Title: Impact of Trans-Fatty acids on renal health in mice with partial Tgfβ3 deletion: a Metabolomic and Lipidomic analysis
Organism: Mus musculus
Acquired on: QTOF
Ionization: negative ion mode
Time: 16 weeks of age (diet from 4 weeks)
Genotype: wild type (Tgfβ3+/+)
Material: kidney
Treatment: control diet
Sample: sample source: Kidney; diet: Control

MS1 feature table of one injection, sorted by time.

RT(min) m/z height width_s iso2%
22.63 354.980 1.5e3 108 -
22.63 264.999 1.0e3 23 -
22.64 754.972 1.1e3 63 -
22.64 454.974 1.0e3 25 -
22.64 522.978 9.7e2 24 -
22.64 416.848 9.4e2 35 -
22.66 148.917 1.4e3 96 -
22.66 404.977 1.4e3 128 -
22.66 374.986 1.2e3 47 -
22.66 324.996 1.2e3 23 -
22.66 476.829 1.1e3 52 -
22.66 372.974 1.1e3 45 -
22.66 880.083 9.9e2 10 -
22.68 250.983 1.2e3 29 -
22.68 740.961 1.2e3 43 -
22.68 319.890 1.0e3 31 -
22.69 336.865 2.6e3 84 -
22.69 560.978 1.5e3 109 -
22.69 574.968 1.2e3 94 -
22.69 690.964 1.0e3 24 -
22.69 829.093 9.7e2 14 -
22.69 276.898 9.4e2 8 -
22.69 606.966 9.3e2 31 -
22.71 600.970 2.9e3 119 -
22.71 762.953 1.4e3 519 -
22.71 208.984 1.4e3 93 -
22.71 290.986 1.0e3 28 -
22.71 57.961 9.6e2 16 -
22.73 610.974 1.4e3 120 -
22.73 495.972 1.2e3 66 -
22.73 672.956 1.1e3 33 -
22.73 676.793 1.0e3 29 -
22.73 472.970 1.0e3 39 -
22.74 576.973 1.6e3 109 -
22.74 500.976 1.5e3 90 -
22.74 660.972 1.3e3 60 -
22.74 188.887 9.3e2 9 -
22.74 589.762 9.3e2 15 -
22.76 394.976 2.7e3 126 -
22.76 612.965 2.2e3 129 -
22.76 121.029 1.6e3 128 -
22.76 303.882 1.2e3 61 -
22.76 476.979 1.1e3 18 -
22.78 550.973 2.6e3 80 -
22.78 626.969 1.9e3 103 -
22.78 712.958 1.9e3 290 -
22.78 258.982 1.6e3 125 -
22.78 794.622 1.6e3 10 -
22.78 526.977 1.2e3 57 -
22.78 772.950 1.1e3 66 -
22.78 97.946 1.1e3 27 -
22.78 124.934 1.1e3 14 -
22.78 181.926 1.0e3 19 -
22.78 478.975 9.7e2 12 -
22.79 474.980 1.3e3 121 -
22.79 236.928 1.2e3 20 -
22.79 236.947 1.1e3 35 -
22.79 178.953 1.1e3 5 -
22.79 233.929 1.1e3 12 -
22.79 116.986 1.0e3 16 -
22.79 216.873 9.7e2 13 -
22.81 344.979 2.3e3 44 -
22.81 460.987 1.3e3 65 -
22.81 656.963 1.1e3 64 -
22.81 804.970 1.0e3 35 -
22.81 862.943 9.4e2 10 -
22.81 826.957 9.4e2 14 -
22.83 662.962 2.1e3 132 -
22.83 304.983 1.7e3 111 -
22.83 624.962 1.6e3 122 -
22.83 422.972 1.1e3 38 -
22.83 123.878 1.1e3 30 -
22.84 642.960 2.8e3 129 -
22.84 562.969 2.1e3 118 -
22.84 218.985 1.9e3 151 -
22.84 726.963 1.9e3 140 -
22.84 296.990 1.8e3 146 -
22.84 200.986 1.1e3 60 -
22.84 171.875 1.0e3 23 -
22.84 281.951 1.0e3 43 -
22.84 790.958 1.0e3 70 -
22.84 806.972 9.5e2 26 -
22.86 339.875 1.2e3 47 -
22.86 233.941 1.1e3 10 -
22.86 550.799 1.0e3 42 -
22.86 556.814 1.0e3 15 -
22.86 105.014 9.9e2 45 -
22.88 324.890 1.8e3 36 -
22.88 822.948 1.2e3 31 -
22.88 256.934 1.1e3 72 -
22.88 250.940 1.1e3 35 -
22.89 676.966 2.0e3 93 -
22.89 674.956 1.9e3 105 -
22.89 188.939 1.7e3 8 -
22.91 303.861 1.1e3 46 -
22.93 428.977 1.2e3 80 -
22.93 157.931 1.2e3 184 -
22.93 704.974 1.2e3 42 -
22.93 746.964 1.1e3 97 -
22.94 290.934 9.6e2 8 -
22.94 151.895 9.3e2 7 -
22.98 172.991 1.7e3 171 -
22.99 650.966 3.1e3 110 -
22.99 706.959 1.5e3 123 -
22.99 524.978 1.3e3 159 -
22.99 398.885 1.1e3 30 -
22.99 344.860 9.6e2 12 -
23.01 362.943 1.1e3 48 -
23.01 268.983 1.1e3 29 -
23.01 144.922 1.0e3 64 -
23.01 404.855 1.0e3 53 -
23.03 822.947 9.6e2 39 -
23.04 700.962 2.6e3 149 -
23.04 188.933 1.9e3 19 -
23.06 756.955 1.5e3 123 -
23.06 321.892 1.0e3 9 -
23.06 246.936 9.8e2 21 -
23.06 255.009 9.8e2 15 -
23.08 336.860 2.3e3 9 -
23.08 796.962 1.0e3 76 -
23.08 445.831 9.8e2 6 -
23.09 724.951 2.1e3 179 -
23.09 840.954 1.3e3 78 -
23.09 250.941 1.2e3 11 -
23.09 888.116 1.1e3 62 -
23.09 150.962 1.0e3 18 -
23.09 688.959 1.0e3 66 -
23.11 229.916 1.0e3 22 -
23.11 61.989 1.0e3 4 -
23.13 681.960 3.1e3 166 -
23.13 468.832 1.2e3 157 -
23.13 344.864 1.1e3 13 -
23.13 295.992 1.0e3 9 -
23.13 392.887 1.0e3 17 -
23.13 962.135 9.6e2 40 -
23.14 806.967 1.2e3 63 -
23.14 710.968 1.0e3 51 -
23.14 788.952 9.5e2 48 -
23.16 319.890 1.1e3 14 -
23.18 722.954 1.1e3 44 -
23.18 449.970 1.1e3 52 -
23.18 556.814 9.4e2 10 -
23.19 260.916 1.2e3 176 -
23.19 191.001 1.1e3 13 -
23.19 236.945 1.0e3 9 -
23.21 336.860 2.1e3 11 -
23.21 1045.935 9.7e2 23 -
23.23 398.885 1.1e3 17 -
23.23 150.961 9.8e2 5 -
23.28 217.952 1.2e3 23 -
23.29 275.904 1.2e3 9 -
23.29 392.884 1.0e3 24 -
23.29 422.973 9.3e2 11 -
23.31 806.958 1.0e3 9 -
23.33 233.938 1.1e3 9 -
23.33 508.875 1.1e3 32 -
23.33 804.069 1.0e3 75 -
23.38 144.922 1.2e3 64 -
23.38 233.944 1.1e3 33 -
23.38 171.875 1.0e3 45 -
23.39 188.933 1.7e3 10 -
23.39 186.886 9.6e2 5 -
23.39 205.984 9.4e2 23 -
23.39 342.851 9.4e2 23 -
23.41 269.131 9.9e2 16 -
23.43 187.888 1.0e3 57 -
23.46 365.890 1.0e3 11 -
23.48 236.945 1.3e3 21 -
23.49 191.931 1.9e3 111 -
23.49 542.824 1.2e3 416 -
23.49 276.899 1.0e3 49 -
23.49 321.891 1.0e3 29 -
23.49 56.964 9.9e2 11 -
23.56 556.814 1.1e3 59 -
23.56 250.982 1.1e3 43 -
23.58 188.942 1.7e3 10 -
23.58 219.951 1.4e3 32 -
23.58 221.025 1.0e3 40 -
23.58 136.863 1.0e3 20 -
23.58 730.049 9.6e2 28 -
23.59 191.001 1.1e3 32 -
23.61 588.896 9.3e2 9 -
23.64 303.861 9.8e2 22 -
23.66 188.933 1.8e3 16 -
23.66 188.888 1.1e3 45 -
23.66 878.087 1.0e3 97 -
23.66 262.911 9.8e2 35 -
23.68 188.947 1.8e3 16 -
23.68 217.952 1.3e3 17 -
23.68 474.192 9.3e2 13 -
23.71 592.835 1.1e3 200 -
23.71 458.863 1.1e3 32 -
23.73 233.940 1.1e3 17 -
23.74 236.928 1.4e3 43 -
23.76 365.891 9.9e2 23 -
23.78 520.908 1.2e3 439 -
23.78 56.944 9.4e2 15 -
23.83 181.926 9.8e2 24 -
23.88 236.947 9.8e2 73 -
23.88 478.824 9.3e2 42 -
23.89 582.879 9.8e2 137 -
23.89 88.934 9.4e2 25 -
23.91 233.946 1.1e3 15 -
23.91 439.888 1.1e3 154 -
23.91 205.984 9.7e2 19 -
23.93 188.939 1.9e3 12 -
23.93 295.989 1.3e3 101 -
23.93 97.946 1.2e3 57 -
23.94 321.893 1.2e3 22 -
23.94 618.783 1.2e3 178 -
23.94 398.887 1.2e3 42 -
23.96 116.986 1.4e3 61 -
23.98 774.948 1.7e3 371 -
23.99 324.888 1.8e3 84 -
23.99 666.837 1.0e3 85 -
24.01 110.979 2.4e3 224 -
24.01 305.914 9.8e2 27 -
24.02 188.933 1.8e3 7 -
24.02 452.921 1.3e3 318 -
24.04 188.947 1.8e3 7 -
24.04 384.863 1.1e3 102 -
24.04 303.882 1.1e3 33 -
24.04 806.966 9.5e2 28 -
24.07 365.889 1.2e3 15 -
24.07 196.920 1.1e3 72 -
24.07 660.820 1.1e3 79 -
24.07 200.986 9.6e2 16 -
24.11 310.967 1.2e3 6 -
24.12 272.960 9.6e2 17 -
24.16 508.874 9.5e2 43 -
24.19 260.916 1.4e3 265 -
24.19 291.885 1.0e3 23 -
24.19 151.893 9.3e2 25 -
24.24 221.025 1.0e3 24 -
24.24 188.888 9.7e2 71 -
24.26 188.942 1.8e3 15 -
24.26 854.966 1.0e3 52 -
24.26 728.805 9.4e2 27 -
24.27 740.080 9.4e2 11 -
24.29 342.850 1.2e3 63 -
24.29 225.897 1.1e3 118 -
24.29 166.866 1.1e3 20 -
24.29 508.873 1.0e3 28 -
24.31 184.889 1.1e3 121 -
24.31 256.933 9.5e2 17 -
24.32 248.884 1.3e3 119 -
24.32 344.862 1.2e3 90 -
24.32 514.891 1.0e3 241 -
24.32 556.814 9.9e2 18 -
24.32 84.939 9.5e2 30 -
24.34 148.952 1.2e3 7 -
24.36 219.951 1.6e3 16 -
24.37 362.943 1.4e3 592 -
24.37 560.978 1.3e3 269 -
24.37 598.851 1.2e3 157 -
24.37 136.863 1.0e3 18 -
24.37 134.988 9.7e2 18 -
24.37 607.037 9.3e2 13 -
24.39 478.824 1.1e3 26 -
24.41 521.775 1.5e3 693 -
24.41 480.815 1.1e3 34 -
24.41 596.007 1.0e3 9 -
24.42 148.917 1.4e3 13 -
24.42 269.130 1.0e3 37 -
24.42 398.886 9.6e2 17 -
24.44 367.901 1.0e3 19 -
24.44 480.879 9.6e2 68 -
24.44 411.880 9.4e2 32 -
24.47 250.982 1.3e3 65 -
24.49 233.945 1.1e3 25 -
24.51 750.958 2.1e3 385 -
24.51 392.884 9.7e2 13 -
24.51 200.986 9.3e2 6 -
24.54 160.976 1.7e3 13 -
24.54 670.781 1.0e3 18 -
24.56 129.868 2.2e3 126 -
24.57 188.933 2.2e3 21 -
24.57 306.911 1.4e3 169 -
24.59 233.941 1.4e3 10 -
24.59 1045.935 1.2e3 173 -
24.59 258.982 1.0e3 51 -
24.59 321.898 9.7e2 11 -
24.61 191.931 1.8e3 47 -
24.61 172.909 1.3e3 469 -
24.62 118.980 2.2e3 66 -
24.64 624.799 1.0e3 16 -
24.64 404.857 1.0e3 9 -
24.66 620.778 1.4e3 306 -
24.66 484.830 9.7e2 25 -
24.66 458.863 9.7e2 96 -
24.67 340.857 1.9e3 457 -
24.67 219.959 1.6e3 7 -
24.67 164.837 1.1e3 44 -
24.67 166.923 1.0e3 91 -
24.69 96.939 1.4e3 606 -
24.72 374.956 1.4e3 15 -
24.72 258.982 1.2e3 181 -
24.72 217.952 1.1e3 91 -
24.74 447.975 1.2e3 10 -
24.74 340.984 1.1e3 78 -
24.74 355.028 9.8e2 10 -
24.76 148.948 1.0e3 28 -
24.76 267.934 1.0e3 191 -
24.77 291.884 1.3e3 43 -
24.77 276.896 1.1e3 10 -
24.77 395.897 9.9e2 33 -
24.77 151.894 9.9e2 70 -
24.79 219.965 1.7e3 27 -
24.79 152.899 1.4e3 39 -
24.79 310.859 1.1e3 99 -
24.79 166.866 9.7e2 15 -
24.81 270.978 9.8e2 29 -
24.82 428.977 9.9e2 34 -
24.82 738.766 9.3e2 54 -
24.84 188.946 2.2e3 51 -
24.84 319.890 1.3e3 146 -
24.86 178.911 1.6e3 161 -
24.86 205.986 1.2e3 9 -
24.86 418.847 1.1e3 33 -
24.86 926.948 1.0e3 14 -
24.86 806.964 9.8e2 25 -
24.87 290.933 1.0e3 18 -
24.89 262.911 1.1e3 53 -
24.89 117.936 9.6e2 10 -
24.91 170.988 1.2e3 136 -
24.91 576.973 1.1e3 65 -
24.92 266.151 1.1e3 114 -
24.92 424.984 1.0e3 21 -
24.96 550.800 1.0e3 74 -
24.96 196.920 9.4e2 21 -
24.97 660.819 1.1e3 153 -
24.97 556.814 1.0e3 56 -
24.99 342.850 1.1e3 12 -
24.99 344.863 1.1e3 64 -
24.99 392.882 9.4e2 26 -
25.01 61.989 1.1e3 131 -
25.01 376.928 9.5e2 37 -
25.02 98.939 1.7e3 756 -
25.02 641.777 1.0e3 13 -
25.02 459.002 9.8e2 15 -
25.02 666.060 9.5e2 9 -
25.02 186.887 9.4e2 9 -
25.04 188.940 1.9e3 12 -
25.04 290.931 1.0e3 7 -
25.06 254.935 1.6e3 25 -
25.06 328.955 1.3e3 14 -
25.06 404.852 1.0e3 48 -
25.07 181.926 1.0e3 12 -
25.09 373.953 3.1e3 14 -
25.09 384.863 1.1e3 102 -
25.09 342.844 1.0e3 13 -
25.11 398.883 1.3e3 50 -
25.11 205.985 1.1e3 18 -
25.11 166.866 9.6e2 13 -
25.12 143.937 1.9e3 165 -
25.12 116.986 1.5e3 37 -
25.12 143.949 1.1e3 12 -
25.14 412.984 9.4e2 25 -
25.16 574.968 1.0e3 21 -
25.16 523.774 9.7e2 4 -
25.16 474.979 9.4e2 62 -
25.17 576.973 1.2e3 86 -
25.17 842.948 1.1e3 86 -
25.19 610.974 1.0e3 23 -
25.21 624.961 1.2e3 102 -
25.21 812.948 1.2e3 328 -
25.21 806.966 1.1e3 16 -
25.22 148.917 1.8e3 32 -
25.22 165.041 1.3e3 50 -
25.22 354.980 1.2e3 202 -
25.22 500.976 1.2e3 181 -
25.22 378.980 1.2e3 125 -
25.22 56.964 9.6e2 17 -
25.22 524.975 9.4e2 89 -
25.24 294.953 1.7e3 541 -
25.24 510.981 1.1e3 134 -
25.26 666.835 9.8e2 67 -
25.27 781.953 1.7e3 518 -
25.27 321.893 1.1e3 40 -
25.31 148.950 1.1e3 18 -
25.31 876.952 1.1e3 93 -
25.32 365.889 1.2e3 148 -
25.32 233.929 9.4e2 14 -
25.34 330.896 1.3e3 236 -
25.34 576.861 9.8e2 43 -
25.37 97.946 9.8e2 49 -
25.39 171.875 1.1e3 26 -
25.39 84.939 1.0e3 41 -
25.39 888.941 1.0e3 8 -
25.39 200.986 9.4e2 41 -
25.41 190.888 1.5e3 643 -
25.42 373.953 2.6e3 13 -
25.42 355.029 1.1e3 6 -
25.44 116.986 1.8e3 17 -
25.44 680.057 1.2e3 15 -
25.44 256.933 1.1e3 10 -
25.44 328.955 1.1e3 12 -
25.46 305.915 9.4e2 59 -
25.47 375.951 1.3e3 12 -
25.47 117.936 1.1e3 40 -
